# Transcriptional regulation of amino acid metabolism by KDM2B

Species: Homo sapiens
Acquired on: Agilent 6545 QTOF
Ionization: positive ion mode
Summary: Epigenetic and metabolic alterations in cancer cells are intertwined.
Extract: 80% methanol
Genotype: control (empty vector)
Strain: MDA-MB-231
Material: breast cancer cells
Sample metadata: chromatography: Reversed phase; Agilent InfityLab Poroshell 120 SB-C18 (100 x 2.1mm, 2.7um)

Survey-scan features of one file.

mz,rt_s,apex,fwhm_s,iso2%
383.1808,692,4.5e5,6,-
769.4215,692,3.7e5,15,-
428.2378,692,2.3e5,6,-
939.7377,692,1.9e5,13,-
163.1324,692,1.8e5,9,-
842.4420,692,1.7e5,7,-
846.4671,692,1.6e5,9,-
155.1062,693,1.2e6,6,-
165.0905,693,3.6e5,6,-
842.2441,693,1.8e5,5,-
137.0957,694,2.1e5,18,-
705.1372,694,4.5e5,3,-
846.0650,696,3.8e5,5,-
369.0787,696,2.0e5,6,-
231.1586,697,4.5e5,6,-
183.1488,697,4.4e5,6,-
311.1484,697,2.3e5,5,18
276.2162,697,2.1e5,4,-
172.1521,698,7.3e5,558,-
179.0633,699,1.1e6,535,-
89.0793,699,2.7e5,192,-
504.3184,701,1.6e5,6,-
128.1069,702,3.7e5,352,-
114.0914,702,2.9e5,29,-
1020.9321,702,2.5e5,4,-
1021.1304,702,2.4e5,4,-
1020.7322,702,2.3e5,5,-
217.1431,703,7.7e5,5,-
203.1270,703,6.3e5,5,-
220.1536,703,3.2e5,6,-
248.1850,703,2.5e5,5,-
1020.5304,703,1.8e5,4,-
788.1949,703,3.5e5,4,-
787.9477,703,1.9e5,4,-
630.7592,703,1.7e5,4,-
788.4469,704,3.2e5,5,-
134.1042,704,3.1e5,85,-
380.2264,704,1.8e5,8,-
375.2429,705,4.7e5,4,-
177.0907,705,2.0e5,4,-
749.4798,705,1.9e5,4,-
408.2590,705,1.7e5,9,-
419.3147,706,1.4e6,259,-
197.1645,706,3.2e5,6,-
211.0959,706,2.4e5,4,-
163.1324,706,1.9e5,10,-
91.0393,706,2.7e5,6,-
97.1014,707,2.9e5,21,-
213.1956,707,2.5e5,5,-
288.2164,708,2.8e5,8,-
144.1379,708,3.6e5,4,-
234.1694,708,1.9e5,4,-
695.4305,708,1.8e5,4,-
143.1063,710,2.5e5,6,-
599.5476,710,3.4e5,4,-
266.1958,710,2.8e5,4,-
235.1683,710,1.7e5,32,-
241.2269,712,2.0e5,5,-
422.2374,713,2.1e5,12,-
259.1895,713,2.0e5,4,-
317.2427,713,1.9e5,4,-
290.1956,713,1.8e5,28,-
244.1901,714,1.1e6,4,-
184.1693,714,3.9e5,4,-
252.1564,714,3.9e5,4,-
226.1797,714,2.2e5,6,-
229.1428,715,3.3e5,6,-
94.0654,715,2.0e5,233,-
391.2696,715,1.3e6,5,-
201.1481,715,3.3e5,6,-
288.2162,715,3.2e5,4,-
316.2472,715,2.4e5,13,-
374.2433,716,9.6e5,5,-
589.7760,716,9.4e5,4,-
837.5294,716,2.7e5,4,-
215.1637,716,2.3e5,6,-
271.1896,716,2.2e5,14,-
419.7710,716,2.1e5,4,-
598.2894,716,1.6e5,4,-
153.1269,716,1.6e5,6,-
163.0751,717,3.4e5,6,-
134.9963,718,3.4e5,3,-
260.1846,718,2.2e5,6,-
114.0550,719,2.6e5,6,-
295.1642,720,1.5e6,5,-
522.2547,720,3.1e5,5,-
340.2219,720,2.6e5,5,-
169.0857,720,2.5e5,47,-
360.2375,720,1.8e5,64,-
331.2043,720,3.6e5,6,-
157.1332,720,2.0e5,42,-
483.2203,723,5.6e5,4,-
191.1063,723,3.0e5,4,-
235.1682,723,1.7e5,24,-
822.8010,723,1.7e5,4,-
135.0801,723,1.0e6,6,-
107.0492,723,7.9e5,5,-
214.1793,724,1.0e6,4,-
716.4551,724,2.7e5,5,-
259.2372,724,1.9e5,6,-
